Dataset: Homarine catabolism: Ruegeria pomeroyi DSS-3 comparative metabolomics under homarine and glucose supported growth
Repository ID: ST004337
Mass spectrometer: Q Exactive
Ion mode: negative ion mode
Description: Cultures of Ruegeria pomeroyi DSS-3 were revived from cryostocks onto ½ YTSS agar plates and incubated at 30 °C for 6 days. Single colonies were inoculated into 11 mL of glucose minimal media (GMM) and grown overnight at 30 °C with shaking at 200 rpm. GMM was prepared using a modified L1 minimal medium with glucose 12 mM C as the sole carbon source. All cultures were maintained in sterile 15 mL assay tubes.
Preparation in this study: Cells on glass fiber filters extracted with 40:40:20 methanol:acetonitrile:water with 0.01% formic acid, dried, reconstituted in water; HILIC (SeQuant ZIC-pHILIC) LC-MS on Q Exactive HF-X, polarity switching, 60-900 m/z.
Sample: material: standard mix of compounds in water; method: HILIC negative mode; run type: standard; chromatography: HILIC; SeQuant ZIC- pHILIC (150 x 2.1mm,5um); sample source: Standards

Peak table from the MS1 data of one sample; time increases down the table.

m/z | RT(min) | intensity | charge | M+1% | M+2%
134.071 | 10.80 | 7.3e4 | - | - | -
94.931 | 10.80 | 6.6e4 | - | - | -
173.046 | 10.80 | 5.7e4 | - | - | -
61.017 | 10.82 | 3.5e5 | - | - | -
102.055 | 10.82 | 2.8e5 | - | - | -
214.081 | 10.82 | 1.2e5 | - | - | -
168.027 | 10.82 | 8.3e4 | - | - | -
117.091 | 10.82 | 6.0e4 | - | - | -
134.960 | 10.82 | 5.5e4 | - | - | -
439.999 | 10.83 | 1.6e5 | - | - | -
226.845 | 10.83 | 7.1e4 | - | - | -
210.038 | 10.83 | 5.6e4 | - | - | -
61.037 | 10.85 | 6.5e4 | - | - | -
118.050 | 10.87 | 4.2e5 | - | - | -
123.951 | 10.87 | 4.7e4 | - | - | -
171.067 | 10.88 | 1.9e5 | - | - | -
147.048 | 10.88 | 1.0e5 | - | - | -
664.107 | 10.88 | 9.5e4 | - | - | -
93.008 | 10.88 | 7.7e4 | - | - | -
198.078 | 10.88 | 6.9e4 | - | - | -
149.046 | 10.88 | 6.1e4 | - | - | -
100.076 | 10.88 | 5.1e4 | - | - | -
129.038 | 10.88 | 4.7e4 | - | - | -
347.059 | 10.90 | 1.4e5 | - | - | -
156.951 | 10.90 | 5.3e4 | - | - | -
117.928 | 10.90 | 3.8e4 | - | - | -
370.869 | 10.91 | 2.6e5 | - | - | -
137.035 | 10.91 | 7.9e4 | - | - | -
170.996 | 10.91 | 7.4e4 | - | - | -
239.140 | 10.91 | 5.9e4 | - | - | -
156.996 | 10.91 | 4.9e4 | - | - | -
123.910 | 10.91 | 4.9e4 | - | - | -
199.170 | 10.93 | 7.7e4 | - | - | -
78.918 | 10.93 | 5.0e4 | - | - | -
130.040 | 10.94 | 1.6e5 | - | - | -
111.019 | 10.94 | 9.9e4 | - | - | -
173.082 | 10.94 | 9.1e4 | - | - | -
160.051 | 10.94 | 6.2e4 | - | - | -
517.976 | 10.94 | 5.6e4 | - | - | -
121.051 | 10.96 | 2.5e5 | - | - | -
541.057 | 10.96 | 6.8e4 | - | - | -
133.059 | 10.96 | 4.8e4 | - | - | -
191.093 | 10.96 | 4.3e4 | - | - | -
115.003 | 10.97 | 6.3e4 | - | - | -
325.968 | 10.97 | 6.2e4 | - | - | -
95.983 | 10.97 | 5.8e4 | - | - | -
87.019 | 10.97 | 5.5e4 | - | - | -
153.997 | 10.99 | 6.1e4 | - | - | -
292.016 | 11.01 | 1.4e5 | - | - | -
61.036 | 11.02 | 1.4e5 | - | - | -
61.026 | 11.04 | 6.2e4 | - | - | -
211.912 | 11.04 | 4.5e4 | - | - | -
123.952 | 11.05 | 5.5e4 | - | - | -
663.105 | 11.08 | 3.7e5 | - | - | -
540.054 | 11.08 | 2.5e5 | - | - | -
684.084 | 11.08 | 7.9e4 | - | - | -
134.960 | 11.10 | 6.2e4 | - | - | -
66.008 | 11.11 | 1.2e5 | - | - | -
111.019 | 11.11 | 8.5e4 | - | - | -
95.028 | 11.11 | 6.1e4 | - | - | -
127.050 | 11.11 | 4.6e4 | - | - | -
332.884 | 11.11 | 4.2e4 | - | - | -
78.958 | 11.13 | 4.2e4 | - | - | -
71.013 | 11.16 | 6.3e4 | - | - | -
171.138 | 11.16 | 5.0e4 | - | - | -
134.071 | 11.18 | 4.7e4 | - | - | -
371.868 | 11.18 | 4.0e4 | - | - | -
214.080 | 11.19 | 1.4e5 | - | - | -
155.946 | 11.21 | 3.1e5 | - | - | -
89.023 | 11.21 | 4.8e4 | - | - | -
82.048 | 11.21 | 4.4e4 | - | - | -
112.014 | 11.21 | 4.3e4 | - | - | -
113.035 | 11.21 | 4.2e4 | - | - | -
126.030 | 11.21 | 4.0e4 | - | - | -
136.936 | 11.22 | 7.0e4 | - | - | -
61.002 | 11.24 | 1.9e5 | - | - | -
234.921 | 11.24 | 1.7e5 | - | - | -
134.046 | 11.24 | 7.6e4 | - | - | -
199.170 | 11.24 | 5.3e4 | - | - | -
94.962 | 11.24 | 3.9e4 | - | - | -
325.967 | 11.25 | 6.1e4 | - | - | -
132.029 | 11.25 | 3.7e4 | - | - | -
98.006 | 11.27 | 2.7e5 | - | - | -
233.924 | 11.27 | 2.5e5 | - | - | -
226.096 | 11.27 | 5.9e4 | - | - | -
229.084 | 11.27 | 5.2e4 | - | - | -
477.042 | 11.28 | 4.9e4 | - | - | -
228.081 | 11.31 | 2.2e5 | - | - | -
399.064 | 11.31 | 1.5e5 | - | - | -
156.951 | 11.31 | 4.1e4 | - | - | -
61.017 | 11.33 | 2.4e5 | - | - | -
210.931 | 11.35 | 4.7e4 | - | - | -
157.061 | 11.36 | 2.0e5 | - | - | -
235.121 | 11.36 | 5.3e4 | - | - | -
119.024 | 11.38 | 4.4e4 | - | - | -
115.002 | 11.38 | 3.7e4 | - | - | -
130.050 | 11.39 | 4.7e4 | - | - | -
86.516 | 11.41 | 8.7e4 | - | - | -
247.081 | 11.41 | 8.5e4 | - | - | -
334.027 | 11.41 | 6.0e4 | - | - | -
